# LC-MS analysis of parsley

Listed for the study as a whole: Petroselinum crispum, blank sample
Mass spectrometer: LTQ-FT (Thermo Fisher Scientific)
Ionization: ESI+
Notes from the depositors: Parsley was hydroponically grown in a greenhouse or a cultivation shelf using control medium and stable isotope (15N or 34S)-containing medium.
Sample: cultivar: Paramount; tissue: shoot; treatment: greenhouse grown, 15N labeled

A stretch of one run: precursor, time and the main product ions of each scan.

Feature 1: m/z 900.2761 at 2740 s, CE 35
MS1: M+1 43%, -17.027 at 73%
ions = [(270.9883, 534), (363.9070, 336), (368.1258, 741), (390.2827, 354), (403.3665, 295), (488.1942, 406), (520.2310, 311), (644.8978, 537), (724.0626, 384), (750.2919, 420), (768.2294, 718), (770.4236, 662), (809.8365, 432), (829.4525, 477), (848.5135, 1000), (864.3322, 387), (882.3594, 651), (883.7536, 573)]

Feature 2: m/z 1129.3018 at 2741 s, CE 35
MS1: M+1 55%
ions = [(1081.0234, 1000)]

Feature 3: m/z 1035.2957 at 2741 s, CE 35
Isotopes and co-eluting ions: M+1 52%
ions = [(903.5216, 1000)]

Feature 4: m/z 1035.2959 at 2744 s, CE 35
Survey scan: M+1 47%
ions = [(608.4467, 1000), (642.7492, 304), (680.8608, 561), (891.7103, 523)]

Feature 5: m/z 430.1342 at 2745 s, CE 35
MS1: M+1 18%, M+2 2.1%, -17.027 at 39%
ions = [(177.0796, 190), (187.1477, 273), (190.8842, 220), (215.1356, 169), (215.9877, 389), (219.0547, 651), (221.0932, 198), (233.2314, 485), (238.8504, 233), (243.1194, 407), (248.9031, 328), (317.2172, 201), (359.2509, 267), (367.6599, 289), (374.7578, 245), (383.1522, 190), (411.2043, 1000), (412.9553, 528)]

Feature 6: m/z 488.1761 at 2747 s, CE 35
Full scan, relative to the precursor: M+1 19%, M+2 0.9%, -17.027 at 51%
ions = [(191.1726, 264), (250.1355, 116), (289.0630, 433), (306.9070, 556), (318.0274, 114), (319.3407, 101), (323.1823, 148), (325.0021, 80), (333.2720, 87), (335.0450, 80), (339.2739, 130), (451.4225, 107), (452.9546, 124), (459.0726, 90), (460.2401, 271), (469.2872, 96), (470.3985, 1000), (471.3353, 226)]

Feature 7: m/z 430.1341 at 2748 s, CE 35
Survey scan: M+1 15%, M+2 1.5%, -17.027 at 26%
ions = [(144.9444, 413), (183.0217, 312), (248.8521, 379), (278.1180, 676), (375.0322, 379), (377.0160, 382), (393.3635, 749), (410.9802, 413), (415.3923, 1000), (416.4320, 881)]

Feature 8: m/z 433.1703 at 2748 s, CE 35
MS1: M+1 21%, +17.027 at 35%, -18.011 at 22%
ions = [(139.0744, 63), (156.9093, 21), (172.9902, 24), (184.9692, 41), (271.0994, 1000), (397.0186, 176), (398.0375, 69), (415.1104, 36)]

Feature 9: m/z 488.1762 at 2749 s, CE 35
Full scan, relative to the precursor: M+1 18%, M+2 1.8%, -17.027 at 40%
ions = [(163.0476, 112), (190.8892, 30), (251.0939, 28), (279.0711, 26), (288.9249, 494), (306.8745, 821), (434.9601, 24), (443.0746, 28), (452.9174, 26), (460.2077, 75), (469.7973, 319), (470.7505, 1000)]

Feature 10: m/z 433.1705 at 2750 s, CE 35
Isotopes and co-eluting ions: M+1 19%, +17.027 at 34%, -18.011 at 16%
ions = [(138.9943, 55), (173.0682, 24), (185.0618, 24), (271.0558, 1000), (397.0486, 47), (398.1432, 37), (415.1161, 34)]

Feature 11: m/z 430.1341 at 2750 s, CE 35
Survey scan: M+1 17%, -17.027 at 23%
ions = [(133.1328, 327), (230.7911, 716), (248.3074, 1000), (249.1892, 447), (273.2526, 448), (411.0965, 717)]

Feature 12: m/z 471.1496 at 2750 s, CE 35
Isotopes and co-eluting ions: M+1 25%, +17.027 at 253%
ions = [(165.1281, 422), (179.1039, 280), (191.2127, 111), (205.1081, 487), (223.1762, 1000), (309.1426, 477), (345.3312, 162), (355.1863, 748), (367.1139, 115), (395.1711, 98), (416.9717, 105), (425.3930, 102), (427.2144, 683), (435.0392, 286), (449.1601, 121), (452.4445, 99), (453.2553, 834), (456.2547, 158)]

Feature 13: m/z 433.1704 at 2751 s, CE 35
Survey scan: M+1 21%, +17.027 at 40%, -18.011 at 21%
ions = [(139.0686, 41), (271.0453, 1000), (397.0102, 72), (415.2530, 31)]

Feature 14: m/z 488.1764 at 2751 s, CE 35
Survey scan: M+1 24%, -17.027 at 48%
ions = [(162.9763, 113), (260.1183, 35), (288.8503, 737), (297.1258, 41), (307.0759, 956), (322.1837, 106), (364.1416, 70), (396.1252, 60), (412.2411, 36), (428.5070, 56), (441.0449, 31), (442.4999, 37), (444.2686, 60), (458.5341, 31), (460.2553, 315), (468.9685, 67), (470.2774, 1000), (470.9280, 781)]

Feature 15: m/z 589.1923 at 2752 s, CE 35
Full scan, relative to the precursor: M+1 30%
ions = [(229.1427, 51), (279.3260, 72), (291.2395, 82), (311.1868, 398), (322.7040, 59), (323.3051, 403), (335.2919, 83), (341.0535, 74), (373.2737, 56), (377.3356, 50), (417.1154, 62), (419.2866, 105), (442.1961, 52), (505.1824, 138), (523.2862, 250), (541.1176, 222), (559.1262, 1000), (571.2039, 153)]

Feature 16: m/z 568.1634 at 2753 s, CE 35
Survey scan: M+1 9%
ions = [(271.0604, 622), (272.0916, 1000), (273.0927, 740), (274.0494, 738), (404.1613, 48), (405.1938, 49), (406.3240, 31), (433.0619, 85), (434.0663, 232), (435.0609, 457), (436.1177, 792)]

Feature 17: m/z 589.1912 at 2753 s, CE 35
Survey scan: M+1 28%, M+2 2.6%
ions = [(291.1625, 66), (311.2427, 346), (323.2151, 513), (335.0590, 116), (340.8331, 54), (347.1804, 92), (365.1572, 48), (377.1409, 70), (401.1699, 76), (419.3061, 72), (435.2413, 51), (442.4415, 59), (505.3195, 128), (523.1224, 147), (541.1295, 228), (553.2275, 64), (559.1172, 1000), (571.3217, 125)]

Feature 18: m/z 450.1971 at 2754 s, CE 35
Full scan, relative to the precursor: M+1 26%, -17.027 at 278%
ions = [(167.0733, 51), (172.9255, 28), (231.2828, 43), (248.9705, 41), (277.0282, 44), (289.3254, 23), (291.2996, 22), (310.3027, 29), (312.2437, 44), (318.2728, 46), (369.2499, 34), (373.1852, 22), (388.3261, 46), (414.2238, 98), (415.1689, 174), (432.2499, 425), (433.1560, 1000)]

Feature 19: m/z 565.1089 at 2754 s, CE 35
ions = [(271.0598, 1000), (403.2148, 31), (433.0349, 428)]

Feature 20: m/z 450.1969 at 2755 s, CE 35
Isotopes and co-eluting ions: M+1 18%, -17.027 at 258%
ions = [(139.0177, 25), (167.1162, 108), (202.1847, 29), (230.9981, 28), (268.1039, 36), (272.0676, 29), (289.0673, 59), (301.3072, 90), (335.9494, 38), (338.9556, 21), (378.9897, 63), (388.4034, 20), (396.9763, 70), (414.3662, 67), (415.2258, 88), (432.4458, 602), (433.1438, 1000)]

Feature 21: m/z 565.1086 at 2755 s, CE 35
ions = [(271.0764, 1000), (403.2230, 31), (433.0420, 407)]

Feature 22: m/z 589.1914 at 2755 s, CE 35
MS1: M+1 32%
ions = [(291.2130, 160), (311.2194, 329), (323.2367, 792), (325.1578, 96), (334.9537, 112), (341.0501, 149), (347.0520, 111), (377.3342, 125), (400.9371, 230), (417.1647, 99), (427.1750, 101), (475.3691, 168), (505.1841, 180), (522.9843, 296), (541.2198, 376), (543.1149, 125), (559.0095, 1000), (571.1768, 465)]

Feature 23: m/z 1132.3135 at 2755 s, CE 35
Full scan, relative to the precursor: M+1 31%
ions = [(632.3239, 894), (954.3904, 305), (956.4620, 1000)]

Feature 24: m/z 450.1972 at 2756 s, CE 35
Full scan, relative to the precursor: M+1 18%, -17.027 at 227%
ions = [(148.9285, 28), (167.0661, 59), (248.7562, 24), (289.1618, 57), (397.2346, 89), (414.8228, 105), (432.4478, 281), (433.0918, 1000)]

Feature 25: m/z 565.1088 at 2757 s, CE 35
ions = [(271.0691, 1000), (403.0950, 28), (433.0327, 404)]

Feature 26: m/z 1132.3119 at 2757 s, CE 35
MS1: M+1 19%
ions = [(632.5141, 941), (682.5181, 573), (920.5343, 511), (1088.4519, 1000)]

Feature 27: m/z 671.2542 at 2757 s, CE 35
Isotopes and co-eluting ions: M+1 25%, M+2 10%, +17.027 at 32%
ions = [(315.2100, 79), (467.5491, 70), (469.4989, 93), (473.3000, 70), (487.3549, 84), (495.2488, 77), (509.4501, 135), (588.8105, 74), (591.4979, 73), (604.8044, 83), (609.4366, 146), (611.3995, 71), (625.2587, 70), (627.2542, 289), (635.2869, 187), (639.4588, 249), (652.7663, 371), (653.3763, 1000)]

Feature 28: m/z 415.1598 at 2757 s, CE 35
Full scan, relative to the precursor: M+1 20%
ions = [(133.1111, 82), (138.9163, 105), (167.0070, 467), (177.1312, 124), (179.1789, 90), (203.0562, 90), (229.2151, 163), (275.1022, 176), (337.2650, 183), (349.2657, 351), (351.0906, 144), (355.3273, 90), (369.2348, 168), (371.3178, 185), (379.2089, 256), (385.1787, 128), (387.3438, 159), (397.1423, 1000)]

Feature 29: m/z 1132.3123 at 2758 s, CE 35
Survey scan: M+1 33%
ions = [(969.7960, 1000)]

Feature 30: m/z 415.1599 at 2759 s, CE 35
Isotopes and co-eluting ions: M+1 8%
ions = [(139.0988, 96), (149.0405, 166), (167.0417, 238), (179.0140, 67), (233.2628, 72), (247.3130, 60), (257.1121, 60), (275.3181, 92), (289.1995, 115), (311.2209, 56), (337.3206, 70), (349.1997, 128), (351.2842, 67), (354.8785, 77), (369.3104, 58), (379.2210, 244), (384.9161, 182), (397.1585, 1000)]

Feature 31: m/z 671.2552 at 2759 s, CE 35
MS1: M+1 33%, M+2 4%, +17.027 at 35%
ions = [(309.2559, 66), (321.2968, 58), (422.7639, 61), (455.2164, 60), (500.0172, 70), (509.0987, 114), (513.2748, 134), (516.9368, 55), (567.2823, 49), (591.2315, 63), (621.1547, 96), (623.2077, 60), (625.6136, 76), (627.2230, 99), (635.1467, 298), (638.7249, 102), (639.3776, 223), (653.2650, 1000)]

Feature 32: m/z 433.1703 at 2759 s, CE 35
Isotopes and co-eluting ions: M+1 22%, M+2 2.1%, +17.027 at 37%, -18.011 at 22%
ions = [(271.0954, 429), (272.0956, 1000)]

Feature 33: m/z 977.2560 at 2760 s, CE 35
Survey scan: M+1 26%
ions = [(599.7395, 459), (761.3149, 433), (810.9196, 242), (865.8875, 493), (895.6945, 351), (947.6453, 1000)]

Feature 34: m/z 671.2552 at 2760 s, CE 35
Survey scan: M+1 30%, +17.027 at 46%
ions = [(287.2466, 110), (327.2040, 93), (338.3786, 88), (451.0500, 74), (455.2704, 99), (489.0609, 97), (495.3363, 203), (523.5026, 123), (549.3820, 85), (584.9048, 114), (617.6470, 81), (621.3133, 89), (625.1212, 105), (627.3259, 315), (635.3666, 159), (639.2037, 868), (652.6900, 481), (653.3617, 1000)]

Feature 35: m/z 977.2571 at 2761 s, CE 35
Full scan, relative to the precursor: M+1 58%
ions = [(430.4878, 697), (534.2125, 1000), (691.1304, 815), (801.3207, 919), (815.1270, 526), (933.3616, 683)]

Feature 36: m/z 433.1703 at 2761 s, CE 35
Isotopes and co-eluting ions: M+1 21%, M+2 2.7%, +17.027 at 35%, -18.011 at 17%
ions = [(271.1391, 461), (272.0850, 1000), (416.0312, 32)]

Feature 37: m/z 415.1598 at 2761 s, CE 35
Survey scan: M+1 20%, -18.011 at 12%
ions = [(121.1621, 149), (148.8733, 235), (167.0721, 557), (191.0749, 140), (244.9628, 128), (247.2555, 96), (275.1061, 116), (289.0063, 365), (329.3856, 147), (337.2286, 100), (349.1415, 383), (353.1550, 88), (369.1824, 134), (379.1281, 249), (384.4739, 85), (388.2103, 114), (397.1875, 1000), (406.3382, 215)]

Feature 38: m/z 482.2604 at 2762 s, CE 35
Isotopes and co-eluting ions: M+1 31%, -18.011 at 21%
ions = [(214.7885, 456), (331.9639, 353), (333.4127, 287), (420.1090, 625), (424.2752, 695), (437.2506, 1000), (446.3317, 490), (465.2728, 426), (466.2246, 993), (467.2954, 999)]

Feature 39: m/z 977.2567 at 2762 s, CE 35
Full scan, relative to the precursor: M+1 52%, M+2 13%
ions = [(628.8661, 583), (642.6755, 836), (707.4745, 352), (823.7290, 1000)]

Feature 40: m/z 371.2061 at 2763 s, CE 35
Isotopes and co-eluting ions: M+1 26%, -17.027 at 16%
ions = [(132.9745, 138), (234.2754, 140), (267.0434, 231), (273.1932, 297), (300.0609, 127), (315.1461, 234), (323.3658, 152), (330.3235, 271), (341.0710, 250), (343.0566, 402), (344.1352, 681), (353.2138, 1000), (356.0788, 550), (357.3133, 595)]

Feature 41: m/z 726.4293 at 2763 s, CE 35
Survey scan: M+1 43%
ions = [(234.9948, 107), (278.8654, 91), (301.1306, 99), (302.1757, 82), (323.0850, 96), (366.9734, 107), (410.9401, 70), (454.9646, 26), (498.9897, 27), (630.9722, 120), (673.0818, 1000)]

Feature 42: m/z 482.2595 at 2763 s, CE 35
ions = [(165.2044, 266), (167.9904, 1000), (318.0827, 174), (320.1647, 466), (342.3278, 190), (375.9278, 344), (407.3163, 392), (424.1460, 420), (427.4201, 298), (446.4896, 361), (453.7785, 577), (455.1628, 251), (462.3958, 298), (464.4293, 328), (467.2763, 205)]

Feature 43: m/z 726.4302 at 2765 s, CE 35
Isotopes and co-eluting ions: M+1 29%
ions = [(235.0813, 150), (278.9391, 128), (301.0936, 84), (302.0898, 91), (322.9402, 107), (366.9821, 133), (411.0802, 74), (455.0239, 29), (499.1238, 27), (549.9695, 27), (631.1949, 121), (640.1681, 31), (672.5012, 165), (673.1470, 1000)]

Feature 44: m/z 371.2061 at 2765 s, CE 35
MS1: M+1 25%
ions = [(135.1613, 167), (137.0431, 361), (171.0128, 231), (191.1019, 371), (194.9943, 220), (221.2633, 338), (227.0729, 507), (257.1734, 153), (285.2732, 337), (297.7466, 605), (328.1608, 483), (335.2923, 229), (339.0724, 408), (343.3638, 1000), (344.0012, 217), (353.2022, 486)]

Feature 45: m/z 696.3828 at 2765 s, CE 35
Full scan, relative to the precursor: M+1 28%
ions = [(202.9147, 38), (235.0025, 131), (249.0243, 66), (278.9667, 105), (293.1093, 79), (323.1058, 43), (334.9566, 46), (337.2444, 48), (367.0728, 49), (378.9008, 34), (381.1782, 41), (424.9978, 36), (555.0466, 60), (601.1779, 64), (614.6600, 34), (642.3649, 136), (643.1413, 1000), (678.2213, 105)]

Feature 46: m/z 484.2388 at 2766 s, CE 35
ions = [(145.0912, 45), (162.8199, 83), (172.9629, 177), (177.1586, 33), (266.1647, 59), (303.1145, 71), (321.0470, 346), (322.0598, 38), (332.4102, 34), (338.1403, 80), (338.7967, 1000), (362.0506, 78), (384.9271, 32), (424.1622, 44), (439.8994, 72), (457.1587, 60), (466.2194, 119), (470.0664, 48)]

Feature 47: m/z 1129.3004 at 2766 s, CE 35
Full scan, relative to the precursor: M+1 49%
ions = [(553.4764, 1000), (791.7102, 381), (953.3043, 673), (967.4509, 691)]

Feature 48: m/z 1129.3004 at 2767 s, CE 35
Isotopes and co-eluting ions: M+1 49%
ions = [(453.3868, 297), (569.7085, 368), (571.9025, 372), (598.3698, 346), (620.4185, 481), (647.4430, 642), (648.4681, 859), (791.3317, 690), (892.2281, 522), (894.1294, 769), (909.6034, 527), (935.4159, 551), (953.3259, 1000), (967.0634, 414), (975.5969, 415), (1008.6147, 301), (1083.0687, 579), (1086.0239, 592)]

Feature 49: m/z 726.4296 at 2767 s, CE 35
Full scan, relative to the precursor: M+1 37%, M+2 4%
ions = [(234.9452, 98), (278.9649, 115), (301.0995, 83), (302.1580, 76), (322.9688, 91), (366.9515, 126), (410.9845, 76), (455.0505, 36), (631.0561, 102), (640.2408, 36), (673.1107, 1000)]

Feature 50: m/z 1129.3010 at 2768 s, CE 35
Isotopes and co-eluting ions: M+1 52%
ions = [(835.4329, 397), (907.1569, 301), (937.6552, 1000), (1111.5752, 815)]

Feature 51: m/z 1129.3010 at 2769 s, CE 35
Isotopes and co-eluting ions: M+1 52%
ions = [(465.3918, 543), (565.5372, 194), (571.6016, 256), (585.2540, 259), (647.3823, 288), (781.3211, 361), (805.5482, 296), (816.0060, 195), (845.5417, 255), (860.0470, 574), (864.2527, 157), (955.1470, 441), (975.0215, 169), (997.3448, 258), (1009.5205, 217), (1058.4315, 1000), (1064.4365, 182), (1112.2705, 295)]

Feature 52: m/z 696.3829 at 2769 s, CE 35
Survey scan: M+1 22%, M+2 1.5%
ions = [(202.9812, 39), (235.0449, 134), (246.9357, 41), (248.9406, 75), (279.0917, 99), (292.9547, 72), (322.9881, 68), (334.9983, 61), (337.0870, 70), (366.9805, 53), (379.0250, 41), (380.9812, 68), (554.8903, 55), (600.8845, 58), (615.0920, 61), (642.2522, 110), (642.9988, 1000), (678.2708, 81)]

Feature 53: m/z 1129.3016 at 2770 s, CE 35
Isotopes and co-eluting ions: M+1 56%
ions = [(646.1936, 444), (835.4183, 855), (857.0018, 797), (907.4125, 566), (913.3254, 1000)]

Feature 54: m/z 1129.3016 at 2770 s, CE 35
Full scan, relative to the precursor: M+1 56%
ions = [(389.1460, 374), (611.3926, 363), (619.9388, 310), (639.7122, 842), (647.3750, 1000), (663.5037, 410), (727.5591, 470), (765.2627, 552), (791.6904, 232), (917.5144, 248), (933.1805, 280), (953.7314, 427), (957.0815, 281), (999.6991, 328), (1032.2157, 583), (1093.2737, 326), (1111.3053, 231)]

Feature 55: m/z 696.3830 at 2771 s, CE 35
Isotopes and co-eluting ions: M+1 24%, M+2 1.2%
ions = [(203.0592, 34), (234.9693, 109), (247.0878, 28), (249.0173, 71), (278.9039, 80), (292.9928, 56), (323.0322, 63), (334.9894, 46), (337.0525, 53), (366.9501, 48), (378.9468, 30), (380.9814, 56), (467.1431, 26), (554.7708, 39), (601.0568, 48), (615.1265, 58), (642.9229, 1000), (678.2437, 67)]

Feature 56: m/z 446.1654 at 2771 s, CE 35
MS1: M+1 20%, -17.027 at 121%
ions = [(164.1911, 52), (173.0319, 93), (181.1347, 76), (205.0851, 418), (222.9300, 251), (233.8730, 22), (247.0717, 345), (271.1281, 24), (289.0339, 370), (375.2984, 55), (376.3949, 55), (384.4286, 33), (388.2483, 34), (393.1722, 533), (410.7107, 156), (418.1231, 73), (428.1348, 111), (429.0639, 1000)]

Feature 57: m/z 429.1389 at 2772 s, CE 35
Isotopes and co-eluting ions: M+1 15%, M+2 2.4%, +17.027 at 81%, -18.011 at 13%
ions = [(173.0463, 570), (188.9876, 250), (204.9367, 524), (247.0360, 483), (265.2837, 387), (285.1480, 334), (296.2240, 204), (331.2488, 214), (332.3347, 205), (351.1205, 250), (368.1447, 425), (369.1147, 648), (375.3317, 206), (393.1017, 1000), (397.4289, 224), (399.4727, 311), (401.0716, 243), (411.3550, 950)]

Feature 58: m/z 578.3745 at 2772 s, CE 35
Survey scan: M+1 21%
ions = [(176.9950, 22), (220.9453, 24), (265.0707, 25), (309.1021, 38), (353.1061, 31), (473.2539, 28), (517.0979, 23), (561.0960, 1000)]

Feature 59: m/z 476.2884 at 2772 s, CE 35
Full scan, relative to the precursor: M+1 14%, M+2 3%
ions = [(147.0156, 32), (191.0573, 39), (235.1008, 72), (278.9112, 44), (322.9265, 50), (399.0816, 23), (440.9817, 1000)]

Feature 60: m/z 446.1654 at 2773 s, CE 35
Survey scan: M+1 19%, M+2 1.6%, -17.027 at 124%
ions = [(145.0848, 49), (148.9797, 29), (173.0687, 169), (181.0636, 197), (188.9294, 48), (205.0126, 749), (223.1043, 323), (231.0251, 68), (247.0896, 288), (266.1045, 34), (271.1717, 100), (289.1546, 240), (375.0297, 144), (392.9589, 812), (410.8704, 452), (428.0002, 74), (428.8323, 1000), (436.5052, 34)]

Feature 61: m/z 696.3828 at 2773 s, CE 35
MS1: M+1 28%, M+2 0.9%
ions = [(235.0412, 94), (249.0277, 51), (279.0776, 60), (293.0474, 59), (323.1597, 39), (334.9939, 46), (337.0616, 60), (367.1088, 37), (378.9658, 29), (381.0751, 39), (422.9014, 30), (425.0445, 29), (466.9177, 30), (554.9243, 35), (600.9360, 44), (614.9694, 58), (642.9113, 1000), (678.3036, 82)]

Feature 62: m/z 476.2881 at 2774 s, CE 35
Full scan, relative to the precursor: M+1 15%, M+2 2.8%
ions = [(146.9750, 46), (190.9614, 47), (222.9765, 25), (235.0592, 85), (278.8944, 54), (323.0285, 51), (398.9753, 46), (440.4877, 271), (441.1056, 1000)]

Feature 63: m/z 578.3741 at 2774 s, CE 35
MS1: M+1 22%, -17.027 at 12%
ions = [(177.0938, 32), (221.1277, 27), (265.1210, 33), (309.1758, 32), (353.2994, 23), (473.1303, 24), (517.3549, 28), (561.1699, 1000)]

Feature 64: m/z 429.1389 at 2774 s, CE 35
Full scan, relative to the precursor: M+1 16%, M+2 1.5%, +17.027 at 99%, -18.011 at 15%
ions = [(147.1427, 272), (176.9903, 328), (189.0992, 180), (204.9647, 391), (212.1445, 165), (223.1665, 168), (246.9850, 566), (271.1036, 272), (275.2722, 269), (306.8998, 143), (316.1109, 135), (365.2621, 320), (382.2924, 157), (392.9798, 907), (401.2824, 320), (410.3998, 674), (411.2475, 1000), (415.0847, 201)]

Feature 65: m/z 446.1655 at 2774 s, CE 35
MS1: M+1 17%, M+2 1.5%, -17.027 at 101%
ions = [(145.0765, 23), (173.0621, 149), (181.0816, 193), (189.1222, 46), (205.0353, 728), (223.0272, 232), (247.1031, 326), (266.0641, 39), (271.1783, 44), (289.0886, 228), (357.0284, 29), (375.0536, 109), (393.0592, 821), (411.0823, 330), (428.3800, 145), (429.0079, 1000)]

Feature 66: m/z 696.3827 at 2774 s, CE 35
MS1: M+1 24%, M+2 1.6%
ions = [(203.1292, 34), (235.0545, 110), (249.0355, 67), (278.9038, 94), (293.0933, 63), (322.9764, 66), (335.0668, 43), (337.1245, 51), (367.0387, 53), (381.1281, 52), (555.1324, 34), (598.9434, 38), (601.0030, 56), (615.1070, 59), (642.3002, 184), (643.0755, 1000), (644.1926, 46), (678.2644, 91)]

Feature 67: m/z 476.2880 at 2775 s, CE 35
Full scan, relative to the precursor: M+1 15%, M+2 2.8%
ions = [(147.0808, 35), (191.0271, 31), (223.0677, 21), (235.0601, 71), (279.0146, 44), (323.0367, 43), (398.9606, 34), (440.9844, 1000)]

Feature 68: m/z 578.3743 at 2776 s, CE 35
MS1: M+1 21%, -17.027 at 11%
ions = [(177.0979, 24), (221.0784, 22), (265.1508, 22), (309.1199, 30), (353.1056, 30), (397.2035, 22), (473.2583, 23), (517.2728, 28), (561.1868, 1000)]

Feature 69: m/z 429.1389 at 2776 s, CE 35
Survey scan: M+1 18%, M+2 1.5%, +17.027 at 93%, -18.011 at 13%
ions = [(169.1823, 86), (177.2292, 114), (180.9644, 244), (205.0132, 484), (206.2220, 223), (223.1701, 75), (239.2060, 70), (246.9605, 106), (259.0200, 67), (289.3050, 163), (307.1035, 102), (348.1494, 76), (385.0932, 129), (390.4163, 72), (392.9234, 1000), (397.8440, 87), (410.4486, 418), (411.1749, 387)]

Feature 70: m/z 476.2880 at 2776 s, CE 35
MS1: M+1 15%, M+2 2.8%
ions = [(147.0342, 34), (234.9352, 55), (236.1151, 36), (279.9745, 21), (323.9829, 29), (400.1139, 31), (441.4877, 355), (442.1656, 1000)]

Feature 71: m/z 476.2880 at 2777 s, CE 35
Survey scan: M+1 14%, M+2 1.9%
ions = [(147.0478, 24), (190.9837, 28), (234.9342, 36), (236.1184, 35), (278.9950, 25), (280.1241, 31), (323.9410, 28), (441.2079, 130), (442.0426, 1000)]

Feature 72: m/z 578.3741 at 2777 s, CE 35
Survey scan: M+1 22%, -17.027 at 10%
ions = [(265.0853, 29), (309.0725, 28), (353.1457, 20), (473.2046, 27), (517.2468, 21), (561.1884, 1000), (562.2160, 160)]

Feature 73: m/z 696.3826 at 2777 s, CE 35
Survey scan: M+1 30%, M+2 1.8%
ions = [(235.0618, 97), (247.0026, 27), (248.9177, 67), (278.9234, 79), (293.0539, 55), (317.1740, 28), (323.1539, 53), (334.9748, 46), (337.0046, 51), (367.0004, 45), (380.9693, 45), (511.1114, 27), (554.8928, 42), (601.0261, 47), (615.0704, 40), (642.9788, 1000), (644.0046, 54), (678.2184, 64)]

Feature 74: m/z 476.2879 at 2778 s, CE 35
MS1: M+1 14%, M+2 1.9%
ions = [(190.9080, 24), (191.8986, 26), (235.0261, 47), (236.1440, 50), (279.9908, 27), (324.0190, 38), (399.9853, 29), (441.4491, 389), (442.0718, 1000)]
